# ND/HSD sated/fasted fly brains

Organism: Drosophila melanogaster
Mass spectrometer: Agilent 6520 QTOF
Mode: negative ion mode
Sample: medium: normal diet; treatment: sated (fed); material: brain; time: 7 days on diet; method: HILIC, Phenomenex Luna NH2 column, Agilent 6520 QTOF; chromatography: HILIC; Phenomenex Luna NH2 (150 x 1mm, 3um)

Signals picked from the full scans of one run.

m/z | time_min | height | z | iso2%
842.583 | 1.77 | 2.6e4 | 1 | -
844.592 | 1.77 | 2.3e4 | 1 | 46
59.015 | 1.77 | 1.6e4 | - | -
356.282 | 1.77 | 9.0e3 | 1 | -
816.571 | 1.78 | 3.3e4 | 1 | 100
840.573 | 1.78 | 1.7e4 | 1 | -
790.555 | 1.78 | 1.2e4 | 1 | 74
356.279 | 1.78 | 1.0e4 | 1 | -
814.558 | 1.78 | 9.1e3 | 1 | -
354.265 | 1.78 | 8.8e3 | 1 | -
821.579 | 1.78 | 5.3e3 | - | -
788.544 | 1.78 | 4.5e3 | 1 | -
794.554 | 1.80 | 3.4e3 | 1 | -
578.344 | 1.82 | 3.0e3 | 1 | -
580.341 | 1.83 | 3.7e3 | 1 | 76
697.297 | 1.87 | 9.8e3 | - | -
736.493 | 1.87 | 3.3e3 | 1 | -
695.312 | 1.88 | 2.5e4 | 1 | -
742.538 | 1.88 | 2.5e4 | 1 | 22
740.522 | 1.88 | 2.2e4 | 1 | -
726.543 | 1.88 | 2.0e4 | 1 | -
728.558 | 1.88 | 1.8e4 | 1 | 16
714.508 | 1.88 | 1.5e4 | 1 | -
738.507 | 1.88 | 1.3e4 | 1 | -
820.577 | 1.88 | 1.3e4 | - | -
716.523 | 1.88 | 1.2e4 | 1 | 16
712.492 | 1.88 | 7.2e3 | 1 | -
687.544 | 1.88 | 6.5e3 | - | -
659.512 | 1.88 | 4.4e3 | 1 | -
736.486 | 1.88 | 3.4e3 | 1 | -
688.539 | 1.88 | 3.2e3 | 1 | 23
1040.041 | 1.90 | 1.6e4 | - | -
623.572 | 1.95 | 4.9e3 | - | -
564.344 | 1.95 | 3.6e3 | - | -
625.557 | 1.97 | 2.9e3 | - | -
596.530 | 1.98 | 3.0e3 | - | -
651.603 | 2.02 | 3.4e3 | 1 | -
564.539 | 2.05 | 1.4e4 | - | -
563.551 | 2.05 | 7.2e3 | - | -
624.561 | 2.05 | 7.0e3 | - | -
591.583 | 2.08 | 6.2e3 | 1 | 16
165.040 | 2.08 | 3.5e3 | - | -
535.518 | 2.10 | 3.7e3 | - | -
340.278 | 2.10 | 3.1e3 | - | -
294.243 | 2.12 | 7.2e3 | 1 | -
536.508 | 2.12 | 6.7e3 | 1 | 28
253.217 | 2.12 | 6.3e3 | - | -
565.541 | 2.12 | 5.7e3 | 1 | 18
571.495 | 2.12 | 4.7e3 | - | -
366.337 | 2.12 | 4.1e3 | - | -
336.327 | 2.15 | 2.2e4 | 1 | 6
572.484 | 2.15 | 6.8e3 | 1 | 58
599.526 | 2.17 | 9.9e3 | - | -
205.159 | 2.17 | 6.4e3 | - | -
223.028 | 2.17 | 6.1e3 | - | -
253.092 | 2.17 | 4.0e3 | 1 | 13
282.277 | 2.18 | 2.5e4 | - | -
600.516 | 2.18 | 1.6e4 | 1 | 49
627.557 | 2.18 | 7.7e3 | 1 | 46
280.264 | 2.20 | 4.3e5 | 1 | -
300.270 | 2.22 | 1.3e4 | 1 | -
296.259 | 2.22 | 1.2e4 | - | -
283.276 | 2.22 | 5.7e3 | 1 | -
278.248 | 2.23 | 5.3e4 | 1 | -
292.228 | 2.23 | 8.1e3 | - | -
423.326 | 2.25 | 4.3e3 | - | -
254.247 | 2.27 | 7.5e3 | - | -
339.232 | 2.32 | 6.0e3 | - | -
150.933 | 2.43 | 4.6e3 | - | -
152.930 | 2.43 | 3.6e3 | - | -
178.087 | 2.48 | 1.3e4 | - | -
955.972 | 2.50 | 2.5e4 | 1 | -
982.992 | 2.50 | 1.2e4 | - | -
1001.919 | 2.50 | 1.2e4 | 1 | -
997.013 | 2.50 | 3.5e3 | 1 | -
1015.983 | 2.52 | 3.2e3 | 1 | -
966.997 | 2.57 | 3.9e4 | 1 | 4
966.000 | 2.57 | 3.2e4 | - | -
996.011 | 2.57 | 1.5e4 | - | -
999.921 | 2.57 | 1.1e4 | 1 | -
957.969 | 2.57 | 8.3e3 | - | -
1033.988 | 2.57 | 4.8e3 | 1 | -
157.123 | 2.57 | 4.6e3 | 1 | -
235.180 | 2.60 | 4.4e3 | - | -
794.550 | 2.62 | 3.2e3 | 1 | -
793.551 | 2.62 | 3.2e3 | - | -
233.154 | 2.63 | 2.6e4 | 1 | -
816.571 | 2.63 | 2.4e4 | 1 | 101
151.040 | 2.63 | 1.9e4 | 1 | -
842.583 | 2.63 | 1.8e4 | 1 | -
844.595 | 2.63 | 1.5e4 | 1 | -
790.555 | 2.63 | 1.1e4 | - | -
840.572 | 2.63 | 1.1e4 | 1 | -
814.558 | 2.63 | 7.6e3 | 1 | -
788.544 | 2.63 | 4.3e3 | 1 | -
303.202 | 2.63 | 3.5e3 | - | -
264.160 | 2.65 | 1.8e4 | 1 | -
435.250 | 2.67 | 4.2e3 | 1 | -
552.330 | 2.68 | 3.5e4 | 1 | 83
578.344 | 2.68 | 3.2e4 | 1 | 101
582.347 | 2.68 | 1.4e4 | 1 | 20
556.323 | 2.68 | 1.1e4 | 1 | 15
176.070 | 2.68 | 9.5e3 | 1 | -
433.235 | 2.68 | 5.9e3 | 1 | -
407.221 | 2.68 | 5.2e3 | 1 | -
235.118 | 2.68 | 5.1e3 | - | -
576.329 | 2.68 | 4.0e3 | 1 | -
588.296 | 2.68 | 3.3e3 | 1 | -
614.311 | 2.68 | 3.3e3 | 1 | -
295.139 | 2.70 | 5.3e3 | - | -
528.289 | 2.70 | 3.4e3 | 1 | 69
478.293 | 2.70 | 3.2e3 | - | -
526.314 | 2.70 | 3.0e3 | 1 | -
192.066 | 2.73 | 5.7e3 | - | -
564.342 | 2.73 | 5.6e3 | 1 | -
728.559 | 2.85 | 5.8e5 | 1 | 16
726.544 | 2.85 | 4.8e5 | 1 | -
756.589 | 2.85 | 2.1e4 | 1 | 20
754.574 | 2.85 | 1.9e4 | 1 | -
770.567 | 2.85 | 6.3e3 | 1 | -
768.554 | 2.85 | 4.0e3 | 1 | -
742.539 | 2.87 | 7.0e5 | 1 | 26
702.542 | 2.87 | 3.5e4 | 1 | 15
700.526 | 2.87 | 1.3e4 | 1 | -
279.233 | 2.87 | 6.7e3 | - | -
724.526 | 2.87 | 4.6e3 | 1 | -
277.217 | 2.87 | 3.9e3 | - | -
740.524 | 2.88 | 5.4e5 | 1 | -
716.523 | 2.88 | 2.8e5 | 1 | 14
738.508 | 2.88 | 2.6e5 | 1 | -
736.492 | 2.88 | 4.7e4 | 1 | -
698.512 | 2.88 | 8.9e3 | 1 | -
720.504 | 2.88 | 8.3e3 | 1 | 54
714.508 | 2.90 | 3.3e5 | 1 | -
712.492 | 2.90 | 1.3e5 | 1 | -
688.493 | 2.90 | 3.2e4 | 1 | 22
734.476 | 2.90 | 8.7e3 | 1 | -
686.476 | 2.92 | 1.6e4 | - | -
710.477 | 2.92 | 7.6e3 | 1 | -
687.490 | 2.92 | 6.8e3 | - | -
660.463 | 2.93 | 3.3e3 | 1 | -
580.338 | 3.00 | 3.4e3 | 1 | 18
473.305 | 3.05 | 3.3e3 | 1 | -
687.544 | 3.10 | 7.5e4 | 1 | 23
685.528 | 3.15 | 7.5e3 | 1 | -
583.366 | 3.15 | 3.8e3 | 1 | 17
659.512 | 3.17 | 5.9e4 | 1 | 23
555.335 | 3.18 | 5.2e3 | 1 | -
657.496 | 3.22 | 1.5e4 | 1 | -
134.047 | 3.22 | 1.2e4 | 1 | -
326.110 | 3.22 | 6.1e3 | 1 | -
631.481 | 3.23 | 2.5e4 | 1 | 24
266.089 | 3.25 | 3.3e3 | - | -
629.466 | 3.30 | 3.4e3 | 1 | -
327.265 | 3.33 | 1.7e4 | 1 | 4
302.065 | 3.33 | 5.4e3 | 1 | 40
151.060 | 3.33 | 4.5e3 | - | -
243.062 | 3.33 | 3.7e3 | - | -
715.520 | 3.35 | 3.0e3 | - | -
279.038 | 3.43 | 4.4e3 | - | -
466.330 | 3.47 | 1.9e4 | 1 | 5
480.307 | 3.50 | 3.8e4 | 1 | 5
478.294 | 3.53 | 1.6e5 | 1 | -
500.275 | 3.55 | 4.3e3 | 1 | -
281.249 | 3.57 | 6.2e3 | 1 | -
476.278 | 3.60 | 1.4e5 | 1 | -
279.232 | 3.60 | 6.5e3 | - | -
498.260 | 3.60 | 4.4e3 | - | -
767.521 | 3.60 | 3.2e3 | 1 | -
452.277 | 3.63 | 3.2e4 | 1 | 5
474.262 | 3.65 | 4.1e4 | 1 | -
253.217 | 3.70 | 4.2e3 | 1 | -
450.262 | 3.72 | 9.0e4 | 1 | -
349.241 | 3.73 | 3.5e3 | 1 | -
339.110 | 3.80 | 3.2e3 | 1 | -
465.304 | 3.82 | 1.3e4 | - | -
248.972 | 3.82 | 4.4e3 | - | -
335.226 | 3.82 | 3.9e3 | - | -
395.248 | 3.82 | 3.5e3 | 1 | -
421.226 | 3.83 | 2.1e4 | 1 | 10
321.210 | 3.83 | 1.9e4 | 1 | -
351.220 | 3.83 | 4.0e3 | - | -
485.283 | 3.90 | 3.2e5 | 1 | 5
381.232 | 3.90 | 1.2e4 | - | -
337.205 | 3.92 | 1.7e4 | - | -
774.535 | 3.92 | 6.6e3 | 1 | 14
307.195 | 3.95 | 8.1e3 | 1 | -
425.257 | 3.95 | 7.5e3 | - | -
469.284 | 3.95 | 4.4e3 | - | -
771.517 | 3.97 | 3.9e4 | - | -
773.531 | 3.97 | 1.8e4 | - | -
338.208 | 3.97 | 3.3e3 | - | -
769.502 | 4.02 | 2.3e4 | 1 | -
772.521 | 4.02 | 1.8e4 | - | -
747.516 | 4.02 | 1.5e4 | 1 | 14
767.487 | 4.02 | 4.9e3 | 1 | -
423.420 | 4.02 | 3.8e3 | - | -
745.503 | 4.03 | 3.3e4 | 1 | -
293.179 | 4.05 | 9.6e4 | 1 | 7
250.145 | 4.05 | 1.1e4 | 1 | -
743.497 | 4.07 | 1.2e4 | 1 | -
367.211 | 4.07 | 1.2e4 | - | -
250.144 | 4.07 | 1.1e4 | 1 | -
353.201 | 4.08 | 2.0e4 | - | -
323.190 | 4.08 | 9.0e3 | - | -
397.226 | 4.10 | 1.1e4 | 1 | -
441.252 | 4.10 | 6.9e3 | 1 | -
455.268 | 4.10 | 4.2e3 | 1 | 14
309.174 | 4.12 | 2.5e4 | - | -
395.389 | 4.12 | 1.1e4 | 1 | -
719.486 | 4.12 | 7.0e3 | 1 | -
411.242 | 4.12 | 6.4e3 | - | -
354.204 | 4.13 | 4.1e3 | - | -
85.030 | 4.13 | 4.0e3 | - | -
381.373 | 4.20 | 4.9e3 | - | -
339.199 | 4.22 | 1.7e4 | 1 | 11
279.164 | 4.23 | 1.3e4 | - | -
393.374 | 4.27 | 9.4e3 | 1 | -
265.148 | 4.30 | 2.1e5 | 1 | 6
547.421 | 4.30 | 9.1e3 | 1 | 9
367.358 | 4.32 | 5.9e4 | 1 | 5
325.184 | 4.37 | 7.6e4 | 1 | 7
743.537 | 4.37 | 3.7e3 | - | -
303.200 | 4.42 | 2.0e4 | 1 | 8
353.342 | 4.43 | 4.7e3 | 1 | -
365.342 | 4.43 | 2.9e3 | - | -
366.109 | 4.47 | 2.5e4 | - | -
367.105 | 4.48 | 1.1e5 | 1 | 4
101.025 | 4.48 | 4.4e3 | - | -
215.032 | 4.50 | 4.4e4 | - | -
217.030 | 4.50 | 1.5e4 | 1 | -
547.168 | 4.50 | 1.0e4 | - | -
311.166 | 4.52 | 8.7e4 | 1 | 7
519.389 | 4.52 | 6.8e3 | 1 | 10
339.327 | 4.53 | 6.8e4 | 1 | 4
113.024 | 4.53 | 1.2e4 | - | -
71.015 | 4.53 | 4.3e3 | - | -
555.155 | 4.57 | 3.4e3 | - | -
283.029 | 4.58 | 5.2e3 | 1 | -
143.035 | 4.58 | 4.5e3 | - | -
179.056 | 4.60 | 5.0e4 | 1 | -
59.015 | 4.60 | 1.1e4 | - | -
216.036 | 4.60 | 3.6e3 | - | -
325.310 | 4.62 | 2.9e3 | 1 | -
161.045 | 4.63 | 6.5e3 | - | -
212.089 | 4.65 | 6.2e3 | - | -
224.090 | 4.65 | 4.4e3 | - | -
299.145 | 4.65 | 4.2e3 | - | -
310.151 | 4.67 | 1.5e5 | - | -
89.025 | 4.67 | 2.1e4 | 1 | -
130.087 | 4.68 | 4.6e5 | 1 | 1
275.169 | 4.68 | 4.4e4 | 1 | 6
297.153 | 4.68 | 3.1e4 | 1 | -
119.035 | 4.68 | 1.8e4 | - | -
311.295 | 4.80 | 2.2e4 | 1 | 5
283.164 | 4.85 | 7.2e3 | - | -
309.280 | 4.88 | 7.4e3 | - | -
297.279 | 4.90 | 4.4e3 | 1 | -
463.326 | 4.97 | 5.9e3 | 1 | -
379.251 | 5.03 | 8.9e3 | - | -
283.264 | 5.05 | 4.7e5 | 1 | 2
461.311 | 5.07 | 4.0e3 | 1 | -
380.252 | 5.10 | 2.9e3 | - | -
281.249 | 5.20 | 4.0e5 | 1 | -
321.211 | 5.20 | 7.6e3 | 1 | -
494.185 | 5.20 | 4.3e3 | - | -
472.203 | 5.23 | 2.6e4 | 1 | -
269.248 | 5.23 | 2.4e4 | 1 | -
377.234 | 5.23 | 7.5e3 | - | -
663.325 | 5.23 | 3.9e3 | 1 | 14
267.233 | 5.31 | 8.1e3 | 1 | -
279.233 | 5.33 | 2.2e5 | 1 | -
861.547 | 5.33 | 4.8e4 | 1 | 17
255.233 | 5.43 | 4.1e5 | 1 | 2
859.533 | 5.45 | 1.3e5 | 1 | -
857.518 | 5.45 | 1.1e5 | 1 | -
351.220 | 5.46 | 7.8e3 | - | -
597.348 | 5.48 | 4.2e3 | 1 | 12
277.217 | 5.50 | 6.6e4 | 1 | -
855.502 | 5.51 | 3.3e4 | - | -
835.531 | 5.53 | 1.3e4 | 1 | -
833.518 | 5.56 | 2.9e4 | 1 | -
856.506 | 5.58 | 1.7e4 | - | -
853.487 | 5.58 | 5.6e3 | - | -
293.179 | 5.60 | 1.0e4 | - | -
253.217 | 5.63 | 1.9e5 | 1 | -
831.502 | 5.63 | 1.6e4 | 1 | -
296.134 | 5.66 | 3.8e3 | - | -
349.205 | 5.68 | 3.2e3 | - | -
807.502 | 5.70 | 9.0e3 | 1 | 22
635.294 | 5.70 | 8.1e3 | - | -
829.486 | 5.70 | 3.8e3 | 1 | -
241.217 | 5.71 | 2.0e4 | 1 | -
805.486 | 5.76 | 4.3e3 | 1 | -
363.090 | 5.80 | 1.7e4 | 1 | 5
117.075 | 5.80 | 1.0e4 | - | -
480.169 | 5.80 | 6.6e3 | 1 | -
458.187 | 5.81 | 6.0e4 | 1 | -
569.317 | 5.85 | 7.7e3 | 1 | 9
116.072 | 5.88 | 1.5e5 | - | -
460.193 | 5.88 | 3.0e3 | - | -
705.206 | 5.95 | 1.1e4 | 1 | 10
323.189 | 5.95 | 9.4e3 | - | -
721.180 | 5.96 | 5.1e3 | 1 | 21
227.202 | 5.98 | 5.7e5 | 1 | 2
248.972 | 6.05 | 5.3e3 | - | -
494.129 | 6.05 | 4.1e3 | 1 | -
253.116 | 6.05 | 3.6e3 | 1 | -
478.153 | 6.10 | 1.2e4 | 1 | -
820.270 | 6.13 | 4.0e3 | - | -
154.048 | 6.13 | 2.9e3 | - | -
294.119 | 6.15 | 3.3e3 | 1 | -
457.174 | 6.16 | 2.6e4 | - | -
225.185 | 6.16 | 1.5e4 | - | -
456.171 | 6.21 | 1.3e5 | - | -
251.101 | 6.30 | 6.1e3 | - | -
115.059 | 6.31 | 2.7e4 | - | -
213.186 | 6.33 | 3.2e3 | - | -
568.182 | 6.33 | 3.0e3 | - | -
205.087 | 6.35 | 3.2e3 | - | -
114.056 | 6.36 | 4.2e5 | - | -
340.132 | 6.38 | 5.0e3 | - | -
344.131 | 6.38 | 3.3e3 | - | -
142.066 | 6.38 | 3.1e3 | - | -
383.144 | 6.40 | 3.2e3 | 1 | -
583.153 | 6.41 | 4.9e3 | 1 | -
407.171 | 6.41 | 4.1e3 | 1 | -
301.116 | 6.41 | 3.9e3 | - | -
429.156 | 6.43 | 4.9e3 | 1 | -
225.065 | 6.43 | 4.3e3 | - | -
528.167 | 6.43 | 4.1e3 | - | -
203.082 | 6.45 | 2.2e5 | - | -
567.179 | 6.45 | 9.1e3 | - | -
771.270 | 6.45 | 3.4e3 | 1 | -
164.071 | 6.50 | 2.7e5 | 1 | 1
545.198 | 6.50 | 1.3e5 | 1 | 6
204.085 | 6.50 | 3.0e4 | - | -
390.144 | 6.51 | 3.9e3 | - | -
147.045 | 6.53 | 1.9e4 | - | -
507.190 | 6.53 | 1.7e4 | - | -
506.187 | 6.58 | 6.8e4 | - | -
528.152 | 6.65 | 4.2e3 | - | -
716.230 | 6.68 | 2.9e3 | 1 | 14
374.120 | 6.70 | 6.6e3 | - | -
508.193 | 6.70 | 4.3e3 | - | -
335.102 | 6.71 | 5.5e3 | - | -
328.107 | 6.73 | 4.5e3 | 1 | -
285.092 | 6.75 | 6.5e3 | 1 | -
200.173 | 6.76 | 5.0e3 | - | -
343.258 | 6.78 | 5.4e3 | - | -
199.170 | 6.81 | 3.4e4 | - | -
148.043 | 6.95 | 2.8e5 | 1 | 5
319.076 | 6.95 | 1.1e4 | - | -
360.114 | 6.95 | 5.1e3 | - | -
528.133 | 6.95 | 4.9e3 | - | -
100.040 | 6.95 | 3.0e3 | - | -
661.192 | 6.98 | 4.1e3 | - | -
490.160 | 7.01 | 3.2e5 | 1 | 9
335.050 | 7.01 | 4.0e3 | 1 | -
342.112 | 7.10 | 4.3e4 | 1 | -
403.134 | 7.10 | 6.8e3 | - | -
854.257 | 7.10 | 6.0e3 | - | -
493.162 | 7.11 | 5.5e3 | - | -
683.224 | 7.13 | 7.7e4 | 1 | 9
405.107 | 7.13 | 4.2e3 | - | -
548.118 | 7.13 | 3.0e3 | - | -
870.241 | 7.15 | 3.3e3 | - | -
512.141 | 7.16 | 1.6e4 | - | -
401.129 | 7.18 | 1.7e5 | 1 | -
404.104 | 7.18 | 2.6e4 | - | -
341.109 | 7.20 | 3.1e5 | - | -
230.046 | 7.21 | 3.1e3 | - | -
528.121 | 7.23 | 5.1e3 | - | -
513.144 | 7.25 | 3.8e3 | - | -
377.085 | 7.33 | 2.0e5 | 1 | -
380.085 | 7.33 | 9.9e3 | 1 | 5
379.082 | 7.40 | 7.0e4 | - | -
188.036 | 7.45 | 4.2e3 | - | -
399.067 | 7.55 | 3.5e3 | - | -
1040.038 | 7.66 | 1.9e4 | 1 | 5
806.988 | 7.66 | 4.0e3 | 1 | -
339.228 | 7.78 | 3.1e3 | 1 | -
430.156 | 7.83 | 1.2e4 | - | -
171.138 | 7.85 | 9.9e3 | 1 | -
247.041 | 7.98 | 3.0e3 | - | -
157.123 | 8.31 | 4.7e4 | 1 | -
158.126 | 8.31 | 4.9e3 | - | -
207.069 | 8.36 | 9.4e3 | - | -
175.042 | 8.38 | 1.6e4 | 1 | -
136.936 | 8.38 | 3.6e3 | - | -
207.011 | 8.48 | 4.1e3 | - | -
247.043 | 8.51 | 3.9e3 | - | -
143.107 | 8.68 | 1.4e4 | 1 | -
154.946 | 8.68 | 1.2e4 | - | -
267.073 | 8.70 | 8.7e3 | 1 | -
110.976 | 8.70 | 3.7e3 | - | -
453.092 | 8.70 | 3.2e3 | - | -
232.923 | 8.80 | 3.7e3 | - | -
172.957 | 8.81 | 1.8e4 | - | -
277.155 | 8.86 | 3.7e3 | 1 | -
